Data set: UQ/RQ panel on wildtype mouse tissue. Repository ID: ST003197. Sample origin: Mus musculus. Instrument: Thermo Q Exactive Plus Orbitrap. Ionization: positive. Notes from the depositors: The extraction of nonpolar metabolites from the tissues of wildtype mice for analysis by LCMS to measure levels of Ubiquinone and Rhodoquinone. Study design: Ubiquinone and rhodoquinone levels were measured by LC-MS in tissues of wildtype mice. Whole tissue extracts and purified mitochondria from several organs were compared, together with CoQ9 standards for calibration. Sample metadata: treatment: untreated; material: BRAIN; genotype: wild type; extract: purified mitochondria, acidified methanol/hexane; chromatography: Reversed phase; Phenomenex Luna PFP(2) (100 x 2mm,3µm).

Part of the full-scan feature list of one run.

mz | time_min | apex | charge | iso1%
878.729 | 5.24 | 2.8e4 | - | -
699.592 | 5.24 | 2.8e4 | - | -
758.554 | 5.24 | 2.5e4 | - | -
764.706 | 5.24 | 2.4e4 | - | -
854.567 | 5.24 | 2.2e4 | - | -
912.746 | 5.25 | 7.2e4 | - | -
801.683 | 5.25 | 3.7e4 | 1 | 67
914.774 | 5.25 | 3.6e4 | - | -
935.684 | 5.25 | 3.3e4 | - | -
920.706 | 5.25 | 3.2e4 | - | -
871.736 | 5.25 | 3.2e4 | - | -
923.767 | 5.25 | 2.4e4 | - | -
826.678 | 5.26 | 7.2e4 | - | -
937.752 | 5.26 | 5.1e4 | - | -
977.780 | 5.26 | 4.0e4 | - | -
625.639 | 5.26 | 2.6e4 | - | -
792.578 | 5.27 | 9.5e4 | - | -
941.743 | 5.27 | 8.0e4 | 1 | 52
930.734 | 5.27 | 7.7e4 | 1 | 67
911.735 | 5.27 | 7.4e4 | - | -
952.818 | 5.27 | 6.9e4 | 1 | 57
928.748 | 5.27 | 6.1e4 | - | -
658.613 | 5.27 | 6.0e4 | 1 | 65
880.774 | 5.27 | 5.6e4 | - | -
886.730 | 5.27 | 5.2e4 | - | -
957.768 | 5.27 | 4.9e4 | - | -
796.522 | 5.27 | 4.6e4 | 1 | 44
978.828 | 5.27 | 4.2e4 | - | -
669.428 | 5.27 | 3.4e4 | - | -
687.396 | 5.27 | 3.3e4 | - | -
776.567 | 5.27 | 3.2e4 | - | -
750.725 | 5.27 | 3.0e4 | - | -
971.258 | 5.27 | 2.7e4 | - | -
968.791 | 5.27 | 2.5e4 | - | -
882.694 | 5.28 | 6.3e4 | - | -
966.764 | 5.28 | 6.3e4 | - | -
926.773 | 5.28 | 5.6e4 | 1 | 63
992.766 | 5.28 | 5.1e4 | - | -
884.722 | 5.28 | 3.7e4 | - | -
600.614 | 5.28 | 3.5e4 | - | -
993.786 | 5.28 | 3.5e4 | - | -
933.699 | 5.28 | 3.4e4 | - | -
854.745 | 5.28 | 3.1e4 | - | -
710.502 | 5.28 | 2.6e4 | - | -
767.534 | 5.28 | 2.4e4 | - | -
713.447 | 5.28 | 2.4e4 | - | -
979.850 | 5.28 | 2.3e4 | - | -
691.658 | 5.28 | 2.3e4 | - | -
932.798 | 5.29 | 6.0e4 | - | -
754.658 | 5.30 | 3.3e4 | - | -
755.682 | 5.30 | 3.2e4 | - | -
868.725 | 5.30 | 2.7e4 | - | -
806.709 | 5.30 | 2.6e4 | - | -
848.784 | 5.30 | 2.3e4 | 1 | 50
906.784 | 5.31 | 8.3e4 | 1 | 63
938.769 | 5.31 | 5.4e4 | 1 | 67
933.821 | 5.31 | 3.4e4 | - | -
713.640 | 5.31 | 3.2e4 | - | -
975.726 | 5.31 | 2.6e4 | - | -
949.697 | 5.32 | 8.2e4 | - | -
970.762 | 5.32 | 7.0e4 | 1 | 67
898.753 | 5.32 | 5.9e4 | 1 | 83
784.689 | 5.32 | 5.7e4 | 1 | 66
696.656 | 5.32 | 5.2e4 | - | -
866.753 | 5.32 | 4.5e4 | - | -
768.685 | 5.32 | 4.4e4 | 1 | 73
903.698 | 5.32 | 4.1e4 | - | -
869.714 | 5.32 | 3.9e4 | - | -
920.727 | 5.32 | 3.1e4 | - | -
864.765 | 5.32 | 3.0e4 | - | -
827.707 | 5.32 | 2.7e4 | - | -
782.694 | 5.32 | 2.6e4 | - | -
699.611 | 5.32 | 2.4e4 | - | -
965.680 | 5.32 | 2.4e4 | - | -
832.633 | 5.32 | 2.4e4 | - | -
865.708 | 5.32 | 2.3e4 | - | -
631.551 | 5.33 | 7.6e4 | - | -
833.623 | 5.33 | 5.5e4 | - | -
680.656 | 5.33 | 5.4e4 | - | -
611.612 | 5.33 | 5.3e4 | - | -
757.642 | 5.33 | 5.0e4 | - | -
731.620 | 5.33 | 4.8e4 | - | -
859.647 | 5.33 | 3.9e4 | - | -
635.465 | 5.33 | 3.6e4 | 1 | 32
881.782 | 5.33 | 3.6e4 | - | -
853.730 | 5.33 | 2.6e4 | - | -
732.529 | 5.33 | 2.4e4 | - | -
708.692 | 5.33 | 2.2e4 | - | -
840.565 | 5.33 | 2.2e4 | - | -
666.696 | 5.34 | 8.7e4 | 1 | 48
794.602 | 5.34 | 7.4e4 | - | -
737.651 | 5.34 | 4.6e4 | 1 | 61
807.601 | 5.34 | 4.5e4 | - | -
763.646 | 5.34 | 4.1e4 | - | -
927.755 | 5.34 | 3.5e4 | - | -
606.586 | 5.34 | 3.4e4 | - | -
780.683 | 5.34 | 3.1e4 | 1 | 75
623.455 | 5.34 | 2.8e4 | - | -
645.620 | 5.34 | 2.5e4 | - | -
655.601 | 5.35 | 5.0e4 | 1 | 41
